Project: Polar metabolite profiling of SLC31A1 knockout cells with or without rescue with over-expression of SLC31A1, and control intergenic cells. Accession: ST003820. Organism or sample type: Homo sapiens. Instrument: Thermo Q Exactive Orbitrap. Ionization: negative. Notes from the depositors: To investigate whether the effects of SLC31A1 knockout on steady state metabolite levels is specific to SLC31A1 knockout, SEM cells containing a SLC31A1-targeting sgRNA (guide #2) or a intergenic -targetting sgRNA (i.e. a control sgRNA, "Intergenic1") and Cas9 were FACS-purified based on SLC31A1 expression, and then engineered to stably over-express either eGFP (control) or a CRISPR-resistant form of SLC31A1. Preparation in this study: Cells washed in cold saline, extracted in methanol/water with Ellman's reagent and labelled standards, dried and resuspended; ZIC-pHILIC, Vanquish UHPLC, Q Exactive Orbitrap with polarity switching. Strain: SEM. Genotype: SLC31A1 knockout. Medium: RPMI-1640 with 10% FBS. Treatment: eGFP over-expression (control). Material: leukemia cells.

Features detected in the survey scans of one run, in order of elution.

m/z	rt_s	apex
261.042	398	1.2e6
422.996	398	8.9e5
275.979	398	8.8e5
379.007	398	8.1e5
273.976	398	7.4e5
303.974	398	7.2e5
272.002	398	6.4e5
814.919	398	5.3e5
153.992	398	4.7e5
106.041	398	3.2e5
226.018	398	3.1e5
311.169	398	3.0e5
260.046	398	2.9e5
298.943	398	2.8e5
135.986	398	2.6e5
460.901	400	1.3e6
459.907	400	4.8e5
199.991	400	2.6e5
72.993	402	1.0e6
75.009	402	9.0e5
99.006	402	5.0e5
186.045	403	8.6e5
105.019	403	6.1e5
216.992	405	3.4e5
498.951	405	3.3e5
157.123	406	3.0e5
111.009	406	2.7e5
568.982	406	2.6e5
856.882	408	2.6e5
229.986	409	2.9e6
410.960	409	2.5e6
277.944	409	2.1e6
261.949	409	1.7e6
583.015	409	1.2e6
303.975	409	1.2e6
261.042	409	1.1e6
275.979	409	1.0e6
273.977	409	9.1e5
245.971	409	8.1e5
261.980	409	7.9e5
